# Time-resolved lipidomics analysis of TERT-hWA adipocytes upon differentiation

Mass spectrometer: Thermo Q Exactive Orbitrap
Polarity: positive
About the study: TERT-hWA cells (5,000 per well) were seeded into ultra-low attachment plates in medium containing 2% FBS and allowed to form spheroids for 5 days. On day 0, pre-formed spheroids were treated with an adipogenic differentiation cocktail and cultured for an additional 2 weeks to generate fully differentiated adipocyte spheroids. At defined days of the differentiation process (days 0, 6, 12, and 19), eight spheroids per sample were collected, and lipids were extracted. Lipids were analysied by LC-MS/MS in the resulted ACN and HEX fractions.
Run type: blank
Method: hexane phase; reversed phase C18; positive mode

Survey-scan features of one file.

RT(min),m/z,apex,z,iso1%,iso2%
12.12,636.5570,4.6e4,-,-,-
12.12,455.3138,3.7e4,-,-,-
12.12,284.1861,3.5e4,-,-,-
12.12,406.3296,3.2e4,-,-,-
12.16,490.4018,8.0e4,-,-,-
12.16,555.4180,7.7e4,-,-,-
12.16,622.5417,6.4e4,-,-,-
12.16,641.5125,5.9e4,-,-,-
12.16,489.3948,5.9e4,-,-,-
12.16,299.1469,4.6e4,-,-,-
12.16,409.2720,3.8e4,-,-,-
12.16,334.2224,3.1e4,-,-,-
12.16,318.2277,2.9e4,-,-,-
12.21,269.1363,4.6e4,-,-,-
12.21,415.1863,3.0e4,-,-,-
12.21,572.8488,2.7e4,-,-,-
12.25,402.3582,3.5e4,-,-,-
12.29,574.5408,5.1e4,-,-,-
12.29,385.2352,3.9e4,-,-,-
12.29,346.2226,3.5e4,-,-,-
12.29,444.2878,3.1e4,-,-,-
12.29,329.1576,3.1e4,-,-,-
12.34,553.4602,1.7e5,1,42,-
12.34,545.4571,1.5e5,1,36,-
12.34,372.1363,1.3e5,-,-,-
12.34,328.3213,4.2e4,-,-,-
12.34,286.2743,3.3e4,-,-,-
12.34,373.0698,2.9e4,-,-,-
12.38,478.1788,3.9e4,-,-,-
12.38,352.1031,3.6e4,-,-,-
12.38,699.7969,2.9e4,-,-,-
12.38,565.8189,2.8e4,-,-,-
12.38,295.1518,2.8e4,-,-,-
12.43,253.1421,2.8e4,-,-,-
12.43,431.2372,2.6e4,-,-,-
12.47,820.5882,4.3e4,-,-,-
12.47,371.8849,3.5e4,-,-,-
12.47,400.2335,3.2e4,-,-,-
12.47,468.8902,3.2e4,-,-,-
12.52,551.5520,6.2e4,-,-,-
12.52,596.6103,3.0e4,-,-,-
12.56,317.1152,1.4e5,-,-,-
12.56,422.3269,5.3e4,-,-,-
12.56,591.4016,3.5e4,-,-,-
12.56,285.1312,3.5e4,-,-,-
12.56,764.6389,3.4e4,-,-,-
12.56,283.1755,3.4e4,-,-,-
12.56,385.1542,3.2e4,-,-,-
12.56,546.5469,3.0e4,-,-,-
12.56,283.9731,2.8e4,-,-,-
12.60,647.4654,1.9e5,1,43,-
12.60,654.5668,1.9e5,1,43,-
12.60,605.5855,1.8e5,1,33,-
12.60,620.5621,6.7e4,-,-,-
12.60,442.3027,4.7e4,-,-,-
12.60,267.1577,4.2e4,-,-,-
12.60,302.2328,2.8e4,-,-,-
12.65,597.4863,1.4e5,1,41,-
12.65,311.1469,4.2e4,-,-,-
12.65,766.6561,3.4e4,-,-,-
12.65,497.2587,3.0e4,-,-,-
12.65,327.1418,2.9e4,-,-,-
12.69,743.5804,1.4e5,1,56,-
12.69,738.6248,1.3e5,1,41,-
12.69,348.9904,5.2e4,-,-,-
12.69,429.2614,4.3e4,-,-,-
12.69,759.5580,3.5e4,-,-,-
12.69,283.1511,3.5e4,-,-,-
12.69,360.3112,2.8e4,-,-,-
12.74,488.5038,7.4e4,-,-,-
12.74,717.5650,3.2e4,-,-,-
12.78,533.4577,1.9e5,-,-,-
12.83,775.5294,1.2e5,1,70,-
12.83,378.9006,8.9e4,-,-,-
12.83,896.7980,7.6e4,-,-,-
12.83,454.2934,5.1e4,-,-,-
12.83,303.2896,4.8e4,-,-,-
12.83,265.1801,4.5e4,-,-,-
12.87,750.5603,1.4e5,1,46,-
12.87,393.2884,1.3e5,-,-,-
12.87,1083.9284,1.1e5,1,88,-
12.87,406.2805,1.0e5,-,-,-
12.87,386.1517,9.3e4,-,-,-
12.87,427.8470,6.8e4,-,-,-
12.87,334.8371,6.6e4,3,66,-
12.87,300.2170,5.7e4,-,-,-
12.87,299.2583,5.6e4,-,-,-
12.87,384.3475,4.9e4,-,-,-
12.87,274.1645,4.2e4,-,-,-
12.91,604.5646,1.6e5,-,-,-
12.91,647.4103,1.4e5,-,-,-
12.91,569.4796,1.1e5,-,-,-
12.91,516.4526,8.6e4,-,-,-
12.91,320.3162,7.9e4,-,-,-
12.91,426.8426,7.8e4,-,-,-
12.91,719.8550,7.5e4,-,-,-
12.91,938.7821,7.1e4,-,-,-
12.91,460.3055,6.7e4,-,-,-
12.91,402.8249,6.6e4,-,-,-
12.91,389.3459,6.5e4,-,-,-
